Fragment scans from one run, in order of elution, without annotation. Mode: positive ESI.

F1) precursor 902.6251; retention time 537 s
# Tall
902.622
# Medium
844.215,900.648,233.178,899.675,173.132,900.698,803.601,675.698,899.600,313.191,117.092
# Short
291.200,680.489,273.191,293.210,603.402,740.567,898.603,349.259,632.057,900.927

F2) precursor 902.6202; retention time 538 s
# Tall
902.620,117.092
# Medium
900.648,899.672,133.978,411.365,737.485,872.417,461.242,261.186,333.758,900.571,900.756,425.309,865.912,207.136,272.155,360.246,680.074,829.541,331.151,795.545

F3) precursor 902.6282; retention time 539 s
# Tall
902.621
# Medium
899.626,505.339,900.659,899.551
# Short
590.934,602.445,255.192,503.320,733.524,165.097,213.142,226.160,291.222,609.375,670.961,843.911,262.195,283.259,603.464,630.442,165.125

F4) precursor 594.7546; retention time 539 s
# Tall
411.363
# Medium
108.082,309.339,393.353,310.305,117.089,591.581,412.368,591.390,411.280,281.293
# Short
295.188,415.373,591.488,87.044,191.177,121.065,296.300,407.210,215.154,176.797,190.900

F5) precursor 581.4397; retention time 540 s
# Tall
581.440
# Medium
579.497,578.387,326.245,299.163,579.576,245.127,282.280
# Short
414.437,579.532,578.548,190.897,579.459,253.837,281.268,333.283,87.044,115.089,297.273,296.262,495.409,182.094

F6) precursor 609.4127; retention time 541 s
# Tall
609.410,607.391,606.600,588.538
# Medium
589.534,607.442,576.848,309.328,214.119,89.061,606.545,607.607,273.210,326.308,137.106,327.313,386.726,509.331,606.448,260.234,314.246,88.927

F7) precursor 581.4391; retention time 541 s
# Tall
581.432
# Medium
80.949,579.555,369.345,579.484,578.664,281.297,578.559,282.282,299.164,410.002,411.360,279.211,306.896,358.056,153.127,387.122,578.362,209.079,562.547,578.917,133.083

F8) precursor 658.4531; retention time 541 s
# Tall
658.446,401.231,175.133,655.487,108.088
# Medium
655.455,206.143,656.507,411.363,403.244,101.094,656.446,264.181,115.075,505.326,655.542,334.187,273.183,165.095,316.202,447.291,280.852

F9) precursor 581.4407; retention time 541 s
# Tall
581.442
# Medium
579.544,579.374,578.727,579.445,579.477,280.258,562.516,368.384,311.268,297.289
# Short
411.391,578.384,578.529,407.378,281.308,166.095,299.169,411.226,553.225,116.029,241.189

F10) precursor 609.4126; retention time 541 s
# Tall
609.412,607.398,606.592
# Medium
157.121,589.543,607.591,137.109,447.285,309.331,308.298,260.231,606.432,151.041,588.538,467.303,325.301,350.754,545.358,343.251,326.311,423.379,113.067

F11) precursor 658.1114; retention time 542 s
# Tall
658.111,401.230,655.500,656.498
# Medium
404.234,308.259,403.242,195.800,480.294,186.126,487.324,360.236,131.062,133.087,337.203,302.209,166.127,179.115,191.175,654.570,655.363,99.079

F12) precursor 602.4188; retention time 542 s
# Tall
411.364,412.368,317.171
# Medium
599.473,215.142
# Short
175.148,319.190,318.176,467.814,599.531,409.775,413.360,173.127,380.258,131.088,241.231,302.205,377.766,446.283,175.106,322.200,599.730

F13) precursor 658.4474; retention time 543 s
# Tall
658.445
# Medium
655.513,655.459,108.084,175.128,401.227,403.247,656.446,447.312,441.314,467.823,655.428,432.840,234.843,656.534,255.153,186.082,331.722,341.273,413.368,301.204,138.143

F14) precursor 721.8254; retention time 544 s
# Tall
721.818,719.498
# Medium
262.256,273.175,683.453,431.296,667.428,215.168,281.846,289.683,125.072,390.321,335.062,254.223,702.157,117.085,416.261,489.330,622.357,660.423,718.117,583.677

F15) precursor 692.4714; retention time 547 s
# Tall
692.471,689.505,108.086,690.955,175.132,358.822,690.488,475.326
# Medium
675.569,115.070,208.910,449.281,690.564,117.087,207.114,676.661,281.288,342.724,233.175,255.069,686.498,167.134

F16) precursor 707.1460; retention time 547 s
# Tall
707.151,705.517,117.093,619.404,359.214,285.850,253.168,217.156,703.667,705.488,468.790,99.084,195.151,603.446,662.457,704.651,166.128,691.438,86.070,268.120,654.935,175.143

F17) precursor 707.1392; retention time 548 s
# Tall
707.143,703.520,704.508,704.971,339.250,705.470,115.078
# Medium
393.226,283.283,117.091,389.255,448.329,294.953,475.292,703.626,700.562,215.152,288.160,339.201,697.087,584.363,108.085

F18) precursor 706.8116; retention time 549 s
# Tall
706.810,703.492,339.251,703.538,704.575,704.547,704.645,263.154,703.630,691.584
# Medium
131.083,554.402,315.172,603.935,629.458,704.453,123.122,166.047,332.907,642.529,166.090,508.126

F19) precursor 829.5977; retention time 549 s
# Tall
829.598
# Medium
770.186,575.426,455.341,825.635,770.524,215.142,283.264,708.440,825.687,239.117,310.905,556.361,827.651,300.827,190.162,601.294,603.395,742.004,825.560,313.222,569.341

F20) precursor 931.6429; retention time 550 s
# Tall
931.646
# Medium
262.200,157.121,929.808,226.170,576.215,822.034,339.257,347.243,883.549,416.311,858.885,927.618,251.126,173.086,503.326,763.576,99.083,451.054,908.000
# Short
115.076,283.259

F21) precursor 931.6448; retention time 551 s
# Tall
931.639
# Medium
166.145,930.125,929.667,340.738,505.331,629.136,621.427,723.929,877.588,928.673,119.095,928.718,572.473,929.763,571.131,270.042,380.222,591.531,731.414,927.658,87.044

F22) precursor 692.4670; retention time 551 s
# Tall
692.464
# Medium
689.516,689.483,690.476,690.521,81.031,207.069,228.820,412.364,309.275,166.127,425.254,190.900,331.213,221.147,282.283,303.236,268.832,679.451,314.211,604.418,649.440

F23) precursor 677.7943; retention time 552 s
# Tall
677.790,675.496,675.635,137.131,674.505,99.082
# Medium
674.456,273.694,675.542,157.124,660.643,282.279,283.263,101.096,674.653,675.012,675.588,675.455,273.192,377.234,101.063,117.088

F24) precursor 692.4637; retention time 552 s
# Tall
692.466
# Medium
689.504,223.138,690.813,166.127,108.084,173.081,137.107,433.280,201.127,206.140,79.063,309.150,688.918,690.540,563.350,190.900,213.128,675.637,641.072,208.910,331.224

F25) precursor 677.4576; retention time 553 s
# Tall
677.460,675.513,233.172,108.085
# Medium
117.094,675.888,674.493,175.135,459.330,173.079,503.333,282.283,389.251,675.005,195.807,463.275,245.137,675.609,179.089,473.860,505.333,137.103

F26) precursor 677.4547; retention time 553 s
# Tall
677.454,675.505
# Medium
674.969,108.085,224.172,195.146,674.639,675.471,264.186,674.470,291.212,233.178,391.243,330.234,674.551,206.871,416.271,503.314,589.403,186.123,281.299,215.159

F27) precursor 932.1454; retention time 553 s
# Tall
932.142
# Medium
930.626,233.176,929.644,853.591,795.533,217.084,621.422,928.513,120.023,928.652,763.524,862.980,284.214,339.251,658.334,592.794,619.422
# Short
99.081,271.111,679.476,742.021

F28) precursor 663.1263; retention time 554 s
# Tall
663.122,661.484
# Medium
166.126,185.112,236.156,660.473,117.091,659.456,661.544,195.150,252.264,137.106,660.947,219.125,237.164,645.480,654.972,243.171,385.226,487.372,643.419,219.162

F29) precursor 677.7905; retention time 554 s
# Tall
677.794,675.518,166.130,117.092,675.465,675.604
# Medium
427.302,281.863,303.883,670.773,270.160,272.999,391.243,674.502,233.172,389.255,413.302,101.097,159.041,371.947,447.302,662.741

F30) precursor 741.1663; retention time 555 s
# Tall
741.166,739.546,575.412,438.300,283.262,413.291,737.552,737.630,159.139,252.129,117.089
# Medium
195.148,186.117,243.169,713.080,719.615,255.151,487.301,563.029,737.504,199.129,406.058

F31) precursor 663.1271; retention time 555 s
# Tall
661.467,115.078,445.315,404.245,645.398,182.159,234.832,643.165,101.104,170.988,192.081,265.168,564.275,391.300,250.118,627.615,263.134,507.351,660.454,600.509,85.100,87.044

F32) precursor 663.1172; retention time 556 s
# Tall
663.114
# Medium
661.493,660.477,108.083,659.493,249.107,101.081,409.279,423.346,433.264,194.111,495.265,277.878,547.375,251.069,234.175,607.377,331.731,329.203,363.906,629.351,659.424

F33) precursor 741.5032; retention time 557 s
# Tall
741.502
# Medium
739.518,485.286,739.572,739.480,137.111,117.084,351.293,737.642,486.293,89.062,672.587,367.113,438.380,461.785,496.318,355.335,498.848,533.346,415.038,216.133,717.513

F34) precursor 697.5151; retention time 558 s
# Tall
695.437,695.550,694.572,694.992,677.784,694.472,195.153,201.135,186.121,460.290,407.358,282.269,529.317,190.917,695.865,143.107,265.096,318.319,648.447
# Medium
81.033,123.080,147.107

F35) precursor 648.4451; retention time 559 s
# Tall
648.445,166.133,117.092,195.804,645.534,645.480,204.155,195.146
# Medium
81.032,217.106,273.185,646.807,417.282,99.080,410.346,563.389,267.179,271.104,433.271,429.263,594.723,128.086

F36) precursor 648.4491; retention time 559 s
# Tall
648.444,409.353
# Medium
108.084,154.096,646.482,117.090,380.271,97.065,186.119,645.498,646.180,323.096,448.287,233.172,621.417,645.693,79.061,646.370,99.080,277.155,283.280,408.324

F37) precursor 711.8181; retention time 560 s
# Tall
711.818,709.455,709.826,117.089,233.184
# Medium
708.572,331.222,583.407,708.476,166.130,323.124,195.804,354.322,387.254,183.066,710.166,116.086,299.236,343.349,503.351,264.187,356.143

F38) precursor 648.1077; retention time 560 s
# Tall
648.108
# Medium
171.125,645.477,215.149,645.521,646.499,438.294,409.355,247.826,369.251,214.137,154.099,233.176,283.292,133.087,409.385,632.567,410.353,175.083,497.818,237.173,353.362

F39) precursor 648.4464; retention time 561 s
# Tall
648.440
# Medium
622.421,645.513,645.928,137.105,286.291,171.122,117.094,409.356,124.949,154.100,280.254,410.361,645.456
# Short
115.076,632.635,409.764,402.284,530.329,562.376,566.831,175.135

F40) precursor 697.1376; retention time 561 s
# Tall
697.138,695.537,695.487
# Medium
693.472,695.426,292.285,190.903,643.742,394.238,214.134,331.207,401.249,668.816,224.177,667.436,693.558,567.263,669.970,274.177,310.303,323.231,358.817

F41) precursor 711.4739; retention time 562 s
# Tall
711.482
# Medium
709.470,233.172,467.304,708.461,707.488,677.444,709.575,429.289,709.524,175.133,279.199,217.095,697.133,649.458,186.127,324.321,541.145,243.158,324.232,115.087,709.331

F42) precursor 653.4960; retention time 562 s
# Tall
653.499,651.412,651.471
# Medium
273.191,356.293,247.832,281.857,254.256,649.994,593.918,253.155,307.264,651.590,294.224,416.136,319.059,409.387,101.096,269.270,289.135,576.892,225.153

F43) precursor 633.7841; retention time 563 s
# Tall
631.440,631.945,195.806
# Medium
630.941,137.107,81.032,195.147,503.313,389.248,448.303,273.193,108.079,367.271,205.155,345.207,556.351,371.237,389.289,563.403,366.222,264.171,340.318

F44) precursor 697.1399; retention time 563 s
# Tall
697.144,695.528,695.468
# Medium
108.088,695.600,695.562,175.133,694.495,676.657,190.901,630.545,525.850,694.455,244.162,347.244,195.150,414.694,657.471,693.451,176.796,443.304,229.141

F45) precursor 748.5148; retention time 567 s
# Tall
748.508,745.506,746.164,745.834
# Medium
746.547,744.572,581.452,745.591,79.069,746.511,745.392,233.183,115.074,307.225,696.829,696.180,289.161,744.861,464.319,682.799,718.568,745.979

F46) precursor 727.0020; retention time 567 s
# Tall
727.002
# Medium
724.493,619.401,723.487,685.447,389.250,724.020,244.160,725.041,390.297,327.074,208.068,251.046,489.357,261.072,283.257,366.724,403.263,455.339,101.101,204.136,474.910

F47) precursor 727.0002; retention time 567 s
# Tall
727.006
# Medium
283.276,725.445,724.580,685.443,724.537,244.171,723.572,724.020,724.481,425.309,723.484,686.456,391.308,325.216,616.709,194.126,117.093,284.270,621.926,723.538
# Short
339.729

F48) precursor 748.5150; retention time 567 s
# Tall
748.510,745.497,746.506,745.841,746.163
# Medium
698.160,108.086,746.408,746.792,745.152,307.225,746.238,746.718,405.224,121.110,579.453,283.219,283.265,492.293,291.211,351.246,449.270

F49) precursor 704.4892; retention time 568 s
# Tall
704.487
# Medium
702.541,702.016,701.527,283.263,701.470,175.132,702.493,277.190,648.434,81.032,702.663,115.074,700.599
# Short
381.253,682.098,108.084,638.921,175.099,700.500,101.077,403.284

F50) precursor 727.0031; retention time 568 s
# Tall
727.002
# Medium
283.261,667.788,229.144,553.386,272.845,453.288,582.378,723.543,685.486,311.869,607.449,723.488,725.484,125.134,267.128,417.761,583.402,284.817,495.333,408.264,302.208

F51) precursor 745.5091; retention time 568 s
# Tall
745.505,742.555,743.542,89.059,283.268,742.611,133.087,660.974,328.685,487.305,459.044
# Medium
158.093,525.840,573.014,241.171,433.255,161.047,205.120,381.238,159.139,186.116,198.855

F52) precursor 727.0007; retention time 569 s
# Tall
726.999,724.543,723.477
# Medium
356.266,723.580,563.401,323.089,431.766,725.491,233.795,216.135,461.809,495.819,109.100,253.186,383.185,405.332,456.323,576.385,673.115,117.092,434.343

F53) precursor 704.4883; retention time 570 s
# Tall
704.487,702.015,702.515
# Medium
701.452,175.129,702.461,247.191,702.154,161.114,702.980,701.177,446.278,702.617,648.128,701.804,407.950,196.147,89.067,137.100,209.129,228.817,395.276

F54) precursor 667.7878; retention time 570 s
# Tall
667.791
# Medium
665.442,665.505,664.457,117.090,665.412,247.828,496.355,81.031,664.553,402.267,154.112,177.164,188.105,196.143,120.083,613.499,234.180,176.786,664.938,324.161,101.060

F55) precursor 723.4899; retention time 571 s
# Tall
721.506,723.497,667.793,685.426,581.384,721.235,721.560,337.244,417.294,522.846,540.362,331.743,215.144,289.156,291.210,637.406,100.084,278.868,333.180,525.855,251.124,291.135

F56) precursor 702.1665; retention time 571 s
# Tall
115.075,682.451,200.112,661.433,283.260,401.238,699.401,171.788,277.177,433.218,537.358,191.152,302.215,230.112,647.531,91.056,413.281,214.138,389.229,392.296,467.297,244.180

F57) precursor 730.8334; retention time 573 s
# Tall
730.830,727.005,727.512,728.514
# Medium
728.602,561.082,423.303,186.120,272.176,565.375,403.246,215.159,727.599,539.330,713.151,205.152,533.836,727.833,679.151,723.841,284.116,476.820

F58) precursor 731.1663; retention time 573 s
# Tall
731.161
# Medium
728.544,727.506,729.531,687.439,682.130,727.551,447.301,367.274,282.185,215.144,321.870,660.444,175.133,286.862,727.988,399.151,506.361,728.594,728.501,133.102,281.180

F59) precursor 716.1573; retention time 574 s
# Tall
716.154,714.500,714.554,713.536
# Medium
283.269,712.576,117.088,712.999,233.185,258.186,714.353,99.080,361.923,289.138,549.409,175.138,244.166,319.171,499.296,309.217,429.257,115.962

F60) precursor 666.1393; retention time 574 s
# Tall
663.454,563.377,108.086,621.412,479.238,664.478,637.926,447.299,81.030,255.154,368.326,178.109,496.272,228.812,286.867,408.437,409.258,439.295,628.757,287.164,663.073,333.203
